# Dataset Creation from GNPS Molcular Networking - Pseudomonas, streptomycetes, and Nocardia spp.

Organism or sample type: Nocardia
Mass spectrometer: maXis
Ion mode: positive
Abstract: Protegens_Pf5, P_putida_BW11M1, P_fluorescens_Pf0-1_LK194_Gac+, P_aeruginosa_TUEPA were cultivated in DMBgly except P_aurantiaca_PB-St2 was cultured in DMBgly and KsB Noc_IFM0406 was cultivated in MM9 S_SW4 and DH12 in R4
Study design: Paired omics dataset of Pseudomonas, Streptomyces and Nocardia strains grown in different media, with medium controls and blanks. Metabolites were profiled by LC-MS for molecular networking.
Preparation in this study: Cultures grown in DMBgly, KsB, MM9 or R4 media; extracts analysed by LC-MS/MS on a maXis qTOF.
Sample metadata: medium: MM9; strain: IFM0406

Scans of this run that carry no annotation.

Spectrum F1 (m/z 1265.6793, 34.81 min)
95.0495;333,
125.0961;569,
247.1329;179,
253.1436;258,
469.2612;146,
487.2696;231,
505.2803;257,
517.2814;146,
523.2914;637,
524.2941;292,
581.3477;156,
599.3589;202,
617.3691;310,
635.3812;164,
653.3911;259,
671.4013;999,
672.4061;305,
673.4065;149,
723.4457;145,
741.4576;251,
759.4689;306,
777.4774;351,
778.4808;168,
795.4903;302,
796.4969;156,
799.4843;308,
813.5002;990,
814.5056;429

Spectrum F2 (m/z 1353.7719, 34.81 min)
95.0493;262,
125.0963;185,
253.1441;96,
283.1544;246,
487.2691;132,
505.2805;113,
523.2918;264,
524.2957;89,
543.3550;82,
599.3580;90,
617.3691;131,
635.3846;105,
653.3896;150,
654.3953;81,
671.4022;532,
672.4050;196,
723.4479;115,
741.4581;164,
742.4607;82,
759.4691;265,
760.4731;128,
777.4789;324,
778.4844;147,
795.4903;318,
796.4924;191,
813.5013;999,
814.5036;553,
815.5034;150

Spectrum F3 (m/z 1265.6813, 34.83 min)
95.0493;214,
125.0962;508,
223.1693;128,
247.1339;132,
253.1444;220,
269.1386;141,
469.2587;145,
487.2691;237,
505.2801;271,
523.2908;563,
524.2946;220,
599.3587;190,
617.3687;264,
635.3808;151,
653.3897;226,
671.4010;874,
672.4037;361,
741.4575;230,
742.4610;136,
759.4691;331,
760.4709;134,
777.4798;343,
778.4833;177,
795.4899;365,
796.4939;165,
799.4852;208,
813.5007;999,
814.5043;498

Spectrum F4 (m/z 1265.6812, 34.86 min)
95.0492;214,
125.0964;451,
253.1439;126,
487.2699;185,
505.2809;187,
523.2908;440,
524.2943;168,
535.2909;110,
581.3475;124,
599.3586;149,
617.3700;242,
635.3801;160,
653.3909;196,
671.4008;741,
672.4051;313,
723.4464;153,
741.4579;234,
742.4620;110,
751.4631;117,
759.4687;303,
760.4725;164,
777.4787;355,
778.4822;165,
795.4900;326,
796.4926;161,
813.5008;999,
814.5043;481,
815.5057;157

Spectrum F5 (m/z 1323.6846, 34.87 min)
95.0492;148,
125.0961;460,
253.1438;163,
283.1536;142,
401.2543;382,
489.3203;149,
507.3317;222,
523.2910;130,
525.3426;330,
543.3526;999,
544.3564;355,
671.4009;302,
672.4031;154,
685.4167;182,
723.4460;105,
741.4591;163,
755.4730;101,
759.4702;202,
773.4838;118,
777.4780;179,
791.4935;114,
795.4899;150,
809.5036;111,
813.5002;520,
814.5018;261,
827.5154;356,
828.5182;181,
1323.6682;477

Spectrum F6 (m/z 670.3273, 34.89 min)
89.0594;125,
95.0491;301,
101.0964;72,
103.0757;54,
117.0912;55,
133.0862;73,
145.1223;49,
201.1289;44,
291.1542;102,
367.1606;59,
408.2168;50,
417.2222;118,
417.7237;78,
418.2371;74,
418.7404;59,
426.2275;466,
426.7296;249,
427.2392;97,
427.7455;54,
435.2332;538,
435.7339;281,
436.2489;326,
436.7502;175,
437.2503;114,
444.2382;999,
444.7401;532,
445.2419;182,
445.7416;50

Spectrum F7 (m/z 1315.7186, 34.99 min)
95.0493;142,
125.0963;642,
253.1440;188,
283.1542;128,
401.2540;407,
402.2582;110,
489.3217;113,
507.3318;194,
523.2906;159,
525.3430;307,
543.3535;999,
544.3571;351,
617.3696;146,
635.3797;140,
653.3914;135,
671.4012;470,
672.4039;201,
723.4480;116,
741.4585;183,
759.4681;315,
760.4717;156,
777.4797;305,
778.4832;147,
795.4906;286,
796.4934;140,
813.5008;970,
814.5044;494,
815.5076;141

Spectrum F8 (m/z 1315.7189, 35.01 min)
95.0491;121,
125.0962;620,
253.1439;185,
283.1542;125,
401.2540;438,
402.2572;104,
489.3217;126,
507.3319;185,
523.2908;119,
525.3427;290,
543.3533;999,
544.3562;366,
617.3693;134,
635.3799;129,
653.3906;120,
671.4005;352,
672.4050;154,
723.4462;101,
741.4583;171,
759.4682;223,
760.4709;120,
777.4792;264,
778.4817;139,
795.4896;231,
796.4929;116,
813.5001;795,
814.5038;403,
815.5063;123

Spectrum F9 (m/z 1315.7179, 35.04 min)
95.0491;97,
125.0961;614,
253.1436;173,
283.1542;118,
401.2538;394,
489.3215;120,
507.3321;186,
523.2906;107,
525.3430;299,
526.3462;94,
543.3531;999,
544.3566;338,
617.3690;125,
635.3789;122,
653.3903;112,
671.4008;336,
672.4043;131,
723.4471;100,
741.4576;147,
759.4686;223,
760.4714;117,
777.4792;259,
778.4826;140,
795.4895;236,
796.4930;117,
813.5001;781,
814.5038;377,
815.5074;117

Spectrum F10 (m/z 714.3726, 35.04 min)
89.0597;41,
95.0491;178,
103.0755;47,
115.0747;34,
117.0911;40,
133.0858;39,
291.1532;115,
300.1582;83,
408.2166;38,
417.2225;131,
417.7245;50,
426.2269;425,
426.7281;212,
427.2313;66,
435.2326;839,
435.7343;438,
436.2361;114,
436.7346;35,
444.2379;999,
444.7393;536,
445.2407;199,
445.7413;56,
446.2343;31,
481.2736;224,
481.7770;138,
482.2778;55

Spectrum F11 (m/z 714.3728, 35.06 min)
95.0492;182,
282.1484;37,
291.1538;125,
300.1591;61,
408.2163;51,
417.2230;98,
417.7240;51,
426.2271;419,
426.7288;206,
427.2312;53,
435.2326;846,
435.7346;400,
436.2354;117,
444.2382;999,
444.7395;498,
445.2412;167,
445.7416;64,
481.2742;255,
481.7763;124,
482.2767;32

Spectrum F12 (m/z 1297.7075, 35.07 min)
95.0490;188,
125.0963;536,
253.1436;324,
283.1543;214,
401.2541;439,
402.2578;123,
487.2696;143,
489.3218;135,
505.2810;140,
507.3324;243,
523.2904;212,
525.3420;287,
543.3539;999,
544.3575;320,
599.3575;127,
617.3701;172,
635.3802;125,
671.4018;281,
723.4482;129,
741.4573;179,
759.4692;265,
760.4716;120,
777.4790;236,
778.4835;144,
795.4896;235,
796.4943;137,
813.5006;468,
814.5032;240

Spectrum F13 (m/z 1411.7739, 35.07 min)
125.0960;168,
253.1433;75,
283.1550;87,
401.2537;171,
402.2563;69,
489.3218;71,
507.3339;80,
525.3433;118,
543.3538;390,
544.3566;184,
617.3693;61,
635.3804;56,
671.3995;112,
672.4033;65,
741.4571;65,
759.4691;89,
760.4697;74,
777.4803;93,
778.4823;70,
795.4903;93,
796.4920;64,
813.5004;449,
814.5046;281,
815.5063;111,
1337.6836;268,
1338.6919;206,
1339.6937;80,
1411.7576;999

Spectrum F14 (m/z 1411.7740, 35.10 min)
125.0963;149,
253.1432;70,
401.2527;181,
402.2575;61,
507.3321;115,
523.2898;51,
525.3424;146,
526.3454;65,
543.3534;435,
544.3563;202,
653.3906;58,
671.3996;138,
672.4033;83,
723.4463;62,
741.4570;78,
759.4694;105,
760.4709;79,
777.4776;145,
778.4811;75,
795.4898;120,
796.4937;65,
813.4998;470,
814.5043;266,
815.5076;98,
1337.6848;298,
1338.6902;233,
1339.6874;101,
1411.7585;999

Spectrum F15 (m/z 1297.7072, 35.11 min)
95.0492;179,
125.0962;591,
253.1437;261,
283.1543;185,
401.2542;468,
487.2700;145,
489.3222;140,
505.2808;123,
507.3319;238,
523.2905;167,
525.3427;280,
543.3531;999,
544.3569;338,
599.3575;105,
617.3694;151,
635.3777;126,
653.3913;132,
671.4017;315,
723.4476;108,
741.4595;189,
759.4691;234,
760.4720;128,
777.4783;245,
778.4818;119,
795.4903;214,
796.4934;111,
813.4999;499,
814.5041;238

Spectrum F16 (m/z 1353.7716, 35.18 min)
95.0491;268,
125.0959;234,
253.1445;107,
283.1539;329,
487.2695;114,
505.2785;124,
523.2917;268,
537.3065;74,
543.3527;193,
599.3578;110,
617.3688;130,
635.3768;98,
653.3906;167,
671.4001;474,
672.4035;199,
723.4459;79,
741.4592;186,
742.4620;91,
759.4680;260,
760.4709;122,
777.4780;304,
778.4849;164,
795.4883;362,
796.4921;143,
797.4940;75,
813.5001;999,
814.5026;494,
815.5030;140

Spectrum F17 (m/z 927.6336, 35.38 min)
59.0485;39,
95.0482;45,
99.0803;28,
101.0955;25,
103.0756;63,
115.0777;50,
117.0903;25,
133.0862;22,
237.1100;22,
293.1967;24,
311.2570;43,
313.2802;21,
314.2771;21,
325.2736;366,
326.2771;62,
353.2529;21,
353.3051;337,
353.7109;20,
354.3120;79,
360.0333;20,
364.9694;28,
398.2562;22,
551.5033;27,
581.2996;21,
585.1846;23,
597.2052;22,
599.2011;26,
927.6240;999

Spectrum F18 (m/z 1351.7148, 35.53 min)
95.0495;114,
125.0961;152,
523.2921;122,
543.3552;116,
599.3589;103,
617.3657;98,
635.3860;81,
653.3905;92,
671.3989;233,
672.4035;136,
723.4488;79,
741.4556;139,
742.4575;91,
759.4711;225,
760.4725;79,
777.4836;147,
778.4823;136,
795.4917;158,
796.4897;143,
813.4997;526,
814.5020;225,
815.5027;90,
1177.5808;101,
1319.6803;289,
1320.6782;153,
1321.6833;106,
1337.6868;112,
1351.7015;999

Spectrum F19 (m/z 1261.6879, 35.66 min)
95.0490;761,
125.0962;999,
223.1696;381,
235.1329;297,
241.1796;488,
253.1442;520,
283.1556;341,
337.2383;198,
355.2491;339,
375.2190;184,
423.2010;190,
471.2749;194,
487.2713;218,
489.2870;196,
501.2855;185,
505.2812;199,
523.2906;232,
527.3585;279,
583.3633;185,
601.3759;195,
619.3835;227,
645.3647;225,
725.4639;431,
741.4621;173,
743.4716;332,
761.4828;358,
779.4971;183,
797.5046;318

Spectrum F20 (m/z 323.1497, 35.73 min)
83.0851;208,
89.0605;245,
91.0538;404,
97.0654;214,
99.0843;136,
115.0378;130,
127.0762;139,
186.2210;290,
206.0880;136,
228.0699;184,
230.9985;272,
231.1751;139,
231.2198;139,
235.1808;133,
245.0703;272,
248.0911;193,
248.1287;157,
249.1024;133,
263.1244;181,
277.1277;145,
279.0005;136,
279.1751;160,
284.1173;235,
284.2904;238,
285.2988;169,
321.1665;453,
321.2033;308,
323.1484;999

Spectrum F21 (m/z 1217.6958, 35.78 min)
95.0491;999,
109.0650;310,
125.0970;284,
189.1640;243,
223.1701;500,
235.1335;575,
237.1870;225,
239.1635;400,
241.1805;386,
253.1439;883,
279.0865;229,
347.2218;222,
387.2175;228,
423.2010;989,
469.2565;280,
483.2714;254,
487.2701;407,
505.2804;219,
517.2815;264,
535.2930;318,
565.3000;499,
566.3026;233,
581.3507;240,
599.3607;259,
617.3663;223,
635.3771;240,
645.3641;263,
653.3909;219

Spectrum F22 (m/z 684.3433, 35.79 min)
89.0597;55,
95.0492;209,
101.0597;33,
103.0757;76,
115.0753;38,
117.0913;43,
143.1071;51,
205.1438;31,
290.1286;30,
291.1538;74,
408.2163;39,
417.2208;110,
417.7223;47,
426.2270;565,
426.7296;279,
427.2311;95,
435.2329;999,
435.7344;503,
436.2349;132,
436.7376;44,
437.2338;33,
451.2460;208,
451.7472;98

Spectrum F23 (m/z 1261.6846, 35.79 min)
95.0492;935,
125.0961;999,
223.1693;414,
235.1331;305,
241.1800;449,
253.1439;532,
283.1541;450,
319.2266;299,
355.2488;482,
371.2231;320,
385.2593;236,
407.2450;257,
423.2003;318,
471.2742;354,
487.2708;303,
509.3491;272,
523.2913;448,
527.3601;344,
617.3694;285,
707.4543;360,
725.4634;564,
726.4661;313,
741.4547;232,
743.4734;636,
761.4847;674,
762.4890;285,
779.4941;253,
1217.6837;250

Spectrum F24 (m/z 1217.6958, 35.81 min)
95.0491;743,
109.0647;411,
125.0964;624,
223.1691;628,
235.1324;651,
237.1850;290,
239.1653;389,
241.1804;800,
253.1438;999,
347.2229;254,
423.2012;550,
469.2589;324,
487.2689;501,
489.3211;346,
499.2733;300,
505.2802;451,
517.2790;322,
523.2932;471,
563.3403;258,
565.2971;308,
599.3598;325,
617.3728;375,
645.3643;399,
646.3703;254,
723.4436;306,
741.4592;461,
742.4566;296,
777.4786;377

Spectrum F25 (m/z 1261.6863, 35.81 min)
95.0491;951,
125.0963;999,
223.1697;524,
235.1344;323,
237.1863;288,
241.1806;579,
253.1440;758,
283.1544;457,
355.2503;286,
385.2576;281,
423.2011;501,
471.2733;369,
487.2683;351,
489.2845;288,
491.3384;287,
507.2972;277,
523.2914;420,
527.3578;373,
583.3626;280,
601.3776;341,
617.3676;317,
619.3862;335,
645.3630;327,
707.4554;277,
725.4642;567,
741.4570;320,
743.4742;465,
761.4833;659

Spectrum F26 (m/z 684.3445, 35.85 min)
89.0596;78,
95.0492;211,
99.0804;33,
101.0597;47,
103.0755;107,
117.0908;48,
133.0857;37,
143.1064;67,
147.1024;30,
290.1272;34,
291.1535;85,
408.2163;41,
417.2221;99,
417.7225;37,
426.2272;562,
426.7298;286,
427.2294;85,
435.2332;999,
435.7345;446,
436.2352;140,
436.7372;53,
437.2317;40,
451.2454;224,
451.7471;103,
452.2515;32

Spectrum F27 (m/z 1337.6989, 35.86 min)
95.0493;95,
125.0963;242,
469.2590;75,
487.2689;108,
505.2812;95,
517.2814;67,
523.2912;178,
524.2948;75,
581.3483;85,
599.3587;103,
617.3690;132,
653.3901;115,
671.4016;451,
672.4055;153,
705.4375;66,
723.4485;115,
741.4573;164,
742.4614;92,
759.4695;219,
760.4722;111,
777.4796;267,
778.4833;133,
795.4899;253,
796.4962;151,
813.5002;751,
814.5053;363,
815.5062;160,
1337.6862;999

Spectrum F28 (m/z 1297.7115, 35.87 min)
95.0493;468,
125.0965;653,
253.1445;396,
283.1544;324,
469.2596;309,
487.2708;535,
505.2804;578,
523.2906;625,
524.2951;239,
535.2931;201,
581.3488;217,
599.3597;256,
617.3687;324,
635.3798;253,
653.3922;228,
671.4015;591,
672.4051;280,
723.4469;264,
741.4596;425,
742.4615;229,
759.4687;709,
760.4725;275,
777.4797;627,
778.4816;320,
795.4906;591,
796.4931;303,
813.5004;999,
814.5033;571

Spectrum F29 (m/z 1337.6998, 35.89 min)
95.0490;55,
125.0963;138,
469.2581;54,
487.2701;77,
505.2820;54,
523.2903;134,
581.3492;46,
599.3594;53,
617.3724;73,
635.3800;67,
653.3889;65,
671.4017;260,
672.4054;111,
705.4346;44,
723.4452;63,
741.4589;120,
742.4606;53,
759.4693;149,
760.4731;80,
777.4788;162,
778.4849;82,
779.4900;44,
795.4921;187,
796.4956;94,
813.5008;495,
814.5039;294,
815.5093;91,
1337.6851;999

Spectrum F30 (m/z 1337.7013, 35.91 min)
125.0955;62,
283.1546;28,
505.2806;28,
523.2901;92,
524.2952;26,
617.3698;48,
635.3793;27,
653.3884;47,
671.4011;257,
672.4036;110,
673.4060;38,
723.4512;38,
741.4556;57,
759.4703;83,
760.4695;52,
777.4789;126,
778.4827;51,
795.4885;142,
796.4944;66,
797.4976;35,
813.4999;718,
814.5055;411,
815.5070;129,
816.5079;44,
831.5118;27,
832.5145;26,
1335.6417;33,
1337.6865;999

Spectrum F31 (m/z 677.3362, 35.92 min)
89.0599;59,
95.0492;184,
117.0910;32,
143.1063;38,
272.1454;31,
291.1534;89,
339.1122;53,
383.1385;55,
417.2207;77,
417.7256;33,
418.2376;56,
426.2276;373,
426.7290;181,
427.2371;66,
427.7455;32,
428.2460;30,
435.2328;452,
435.7348;287,
436.2354;75,
444.2380;999,
444.7398;432,
445.2402;116,
445.7428;46

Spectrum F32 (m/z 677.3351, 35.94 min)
89.0594;64,
95.0492;223,
103.0757;41,
291.1543;74,
383.1368;36,
408.2163;38,
417.2228;93,
417.7243;45,
426.2277;347,
426.7299;165,
427.2321;57,
435.2324;466,
435.7343;239,
436.2368;73,
444.2379;999,
444.7399;452,
445.2416;144,
445.7422;48

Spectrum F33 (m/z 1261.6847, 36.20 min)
95.0491;925,
109.0646;443,
125.0962;730,
223.1695;650,
235.1331;385,
241.1800;460,
253.1438;999,
423.2023;846,
469.2586;360,
487.2698;631,
499.2694;373,
505.2794;456,
517.2794;397,
523.2905;882,
535.2897;396,
565.3013;565,
581.3491;469,
599.3595;460,
617.3702;782,
645.3632;515,
681.3865;341,
723.4465;355,
741.4575;527,
759.4687;488,
761.4835;375,
777.4794;371,
1217.6814;723,
1218.6863;513

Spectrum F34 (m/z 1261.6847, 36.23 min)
95.0492;999,
109.0650;436,
125.0960;692,
223.1694;535,
235.1327;443,
241.1803;474,
253.1440;788,
423.2018;689,
469.2591;413,
487.2702;637,
499.2698;365,
505.2793;484,
517.2810;469,
523.2906;820,
535.2901;405,
565.3011;619,
581.3482;520,
599.3590;611,
617.3694;656,
645.3638;531,
723.4482;426,
741.4580;543,
759.4692;452,
777.4799;459,
795.4886;399,
1217.6831;999,
1218.6843;699,
1219.6868;323

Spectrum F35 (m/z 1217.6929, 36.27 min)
95.0491;999,
109.0648;375,
125.0963;442,
223.1691;485,
235.1333;563,
239.1644;299,
241.1797;445,
253.1434;835,
347.2225;308,
423.2014;801,
469.2596;362,
487.2700;466,
499.2689;287,
505.2802;321,
517.2800;350,
523.2916;540,
535.2910;283,
565.3018;505,
581.3492;373,
599.3585;371,
617.3689;517,
618.3710;271,
645.3630;419,
653.3898;248,
741.4594;329,
759.4678;338,
777.4794;270,
1217.6809;415

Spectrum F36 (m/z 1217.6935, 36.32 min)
95.0490;999,
109.0647;396,
125.0964;570,
223.1694;578,
235.1333;501,
239.1648;301,
241.1800;458,
253.1439;982,
347.2231;298,
423.2017;998,
469.2596;359,
487.2697;648,
499.2691;292,
505.2798;460,
517.2814;337,
523.2914;680,
535.2913;386,
565.3012;708,
581.3484;425,
599.3581;564,
617.3691;670,
627.3521;310,
645.3647;578,
723.4476;280,
741.4571;365,
759.4683;333,
777.4786;294,
1217.6833;524

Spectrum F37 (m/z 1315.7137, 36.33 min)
95.0492;172,
125.0961;248,
253.1437;108,
283.1540;96,
469.2582;115,
487.2696;209,
505.2798;263,
523.2910;345,
524.2935;113,
617.3694;136,
635.3791;105,
653.3904;100,
671.4006;406,
672.4038;165,
705.4356;134,
723.4477;254,
724.4497;127,
741.4581;400,
742.4615;193,
759.4683;537,
760.4720;250,
777.4786;618,
778.4819;293,
795.4893;630,
796.4929;297,
813.5002;999,
814.5031;488,
815.5070;153

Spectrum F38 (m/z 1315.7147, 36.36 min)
95.0491;128,
125.0961;288,
253.1438;105,
469.2584;109,
487.2694;219,
505.2806;249,
523.2901;347,
524.2939;121,
599.3578;97,
617.3688;152,
635.3794;94,
653.3901;118,
671.4001;435,
672.4041;175,
705.4360;125,
723.4470;275,
724.4501;125,
741.4570;390,
742.4608;200,
759.4683;548,
760.4711;260,
777.4785;564,
778.4819;284,
795.4894;588,
796.4930;292,
813.5000;999,
814.5035;517,
815.5068;141

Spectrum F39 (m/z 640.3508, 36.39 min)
95.0491;999,
96.0525;68,
99.0805;31,
109.0648;33,
125.0960;79,
143.1068;40,
217.1225;44,
235.1331;153,
253.1436;160,
283.1545;30,
469.2589;32,
487.2703;30

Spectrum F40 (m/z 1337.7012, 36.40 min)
125.0962;27,
523.2908;17,
617.3699;13,
635.3776;10,
653.3904;11,
671.4005;87,
672.4039;39,
673.4059;12,
723.4474;12,
741.4576;20,
742.4645;10,
759.4680;28,
760.4734;16,
777.4781;46,
778.4827;27,
795.4897;53,
796.4925;33,
797.4948;13,
813.4995;300,
814.5027;172,
815.5059;63,
816.5096;18,
831.5101;14,
1217.6804;13,
1319.6738;16,
1320.6793;14,
1335.6532;16,
1337.6847;999

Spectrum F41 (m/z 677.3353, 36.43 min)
89.0598;65,
95.0493;136,
103.0751;32,
291.1534;65,
383.1390;42,
408.2169;42,
417.2215;87,
417.7233;39,
426.2270;367,
426.7296;167,
427.2299;66,
435.2327;570,
435.7346;273,
436.2352;69,
444.2381;999,
444.7396;467,
445.2411;141,
445.7419;44

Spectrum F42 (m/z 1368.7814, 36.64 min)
95.0491;148,
125.0966;132,
241.1806;64,
283.1550;144,
313.2751;105,
398.2568;103,
502.2899;56,
505.2746;77,
617.3684;73,
654.3909;73,
671.3986;143,
672.4017;67,
723.4469;56,
741.4553;69,
759.4689;183,
760.4686;64,
777.4770;120,
795.4935;124,
797.4968;59,
813.4992;194,
814.5027;127,
884.5776;252,
885.5830;128,
902.5855;999,
903.5899;498,
904.5891;154,
905.5922;67,
1368.7783;156

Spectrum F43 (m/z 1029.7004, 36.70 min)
59.0488;63,
73.0284;41,
87.0797;26,
89.0590;65,
95.0491;88,
99.0808;39,
101.0600;25,
103.0742;42,
107.9661;28,
143.0700;25,
143.1066;25,
189.1529;31,
195.0025;37,
203.1298;31,
205.0908;39,
255.0958;27,
276.1932;26,
313.2729;46,
325.1198;31,
418.9008;41,
420.2616;35,
440.2135;27,
504.1627;42,
549.4891;61,
550.4989;35,
551.5081;34,
576.5067;26,
1029.6909;999

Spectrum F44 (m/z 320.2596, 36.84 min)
74.0480;103,
90.9767;151,
95.0847;151,
114.0387;93,
137.1345;95,
156.0878;89,
161.1354;99,
164.1487;95,
187.1461;139,
193.0139;397,
201.1656;127,
203.1532;101,
214.9905;91,
222.0789;123,
223.1324;91,
225.0559;266,
235.1310;304,
244.0430;133,
245.0984;143,
248.0985;91,
249.0776;568,
250.1410;141,
253.9396;89,
260.1282;125,
273.9708;139,
300.2325;169,
318.3192;109,
320.2563;999

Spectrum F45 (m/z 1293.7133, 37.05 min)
95.0494;242,
125.0962;510,
223.1692;152,
253.1432;143,
261.1485;142,
267.1595;144,
283.1553;203,
501.2853;271,
519.2965;195,
537.3068;381,
538.3112;138,
613.3738;196,
631.3845;275,
667.4059;209,
685.4166;699,
686.4206;283,
737.4613;205,
755.4729;254,
756.4772;176,
773.4831;357,
774.4886;175,
791.4952;381,
792.4987;168,
809.5072;351,
810.5094;196,
827.5171;999,
828.5198;475,
829.5220;183

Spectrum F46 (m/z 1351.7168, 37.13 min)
95.0495;64,
125.0955;62,
253.1435;26,
501.2829;40,
519.2959;33,
537.3042;70,
595.3664;27,
613.3735;39,
667.4008;41,
685.4160;105,
686.4221;63,
687.4233;28,
737.4592;45,
755.4763;37,
773.4823;44,
791.4924;48,
792.4968;42,
809.5037;65,
810.5073;53,
811.5175;30,
813.5036;36,
814.5011;26,
827.5150;240,
828.5186;157,
829.5216;55,
1333.6909;69,
1334.6952;45,
1351.7013;999

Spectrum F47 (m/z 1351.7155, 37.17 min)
95.0496;44,
125.0960;156,
261.1483;31,
283.1546;31,
483.2749;37,
501.2855;40,
519.2997;38,
537.3053;55,
613.3718;33,
631.3798;34,
671.4020;36,
685.4168;133,
686.4203;56,
738.4688;36,
755.4731;86,
773.4850;70,
774.4828;44,
791.4965;115,
792.5012;50,
809.5045;86,
810.5103;57,
821.4866;51,
827.5154;167,
828.5181;141,
829.5247;61,
1333.6884;90,
1334.6904;39,
1351.7030;999

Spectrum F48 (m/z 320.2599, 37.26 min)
80.9476;79,
109.0983;88,
121.1027;117,
137.0587;128,
203.0698;74,
204.1402;98,
206.0364;88,
218.1167;74,
219.0905;145,
223.0784;74,
225.0562;107,
229.0997;86,
231.1513;71,
232.1337;449,
233.1033;71,
241.1768;111,
246.0109;178,
246.1500;71,
250.1457;104,
263.0795;84,
264.0729;71,
277.1492;93,
279.1597;87,
288.1959;82,
292.1546;151,
293.1589;73,
295.1569;87,
320.2565;999

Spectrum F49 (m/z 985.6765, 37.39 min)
81.0321;21,
87.0440;18,
89.0609;22,
90.0635;19,
95.0491;19,
99.0777;16,
101.0593;21,
101.0972;21,
103.0756;28,
115.0752;18,
117.0913;28,
175.1359;12,
186.1253;26,
187.1118;11,
190.1568;13,
191.1284;14,
205.1420;30,
206.1487;17,
277.1992;15,
295.9445;11,
320.2559;11,
325.2740;27,
417.0995;11,
522.3275;12,
607.4020;12,
613.1946;12,
753.4961;14,
985.6656;999

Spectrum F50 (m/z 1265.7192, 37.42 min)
95.0491;728,
125.0964;999,
213.1855;382,
283.1541;422,
315.2324;276,
333.2422;457,
355.2482;369,
371.2223;327,
407.2444;412,
439.3208;282,
457.3314;539,
471.2743;285,
475.3432;553,
493.3525;779,
565.3542;297,
583.3645;325,
601.3732;451,
619.3840;349,
655.4048;267,
725.4626;533,
726.4655;398,
727.4763;450,
743.4732;605,
744.4756;309,
745.4866;275,
761.4855;718,
762.4865;302,
779.4958;280

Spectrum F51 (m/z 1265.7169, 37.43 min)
95.0491;783,
125.0962;999,
213.1850;406,
283.1548;472,
315.2329;336,
333.2425;474,
355.2488;370,
381.2282;278,
389.2329;268,
407.2430;306,
457.3317;498,
471.2740;384,
475.3428;461,
493.3528;692,
583.3635;374,
601.3746;449,
619.3829;402,
655.4049;263,
707.4519;324,
709.4696;277,
725.4639;501,
726.4666;335,
727.4784;341,
743.4738;474,
744.4781;413,
761.4834;499,
762.4853;446,
797.5062;276
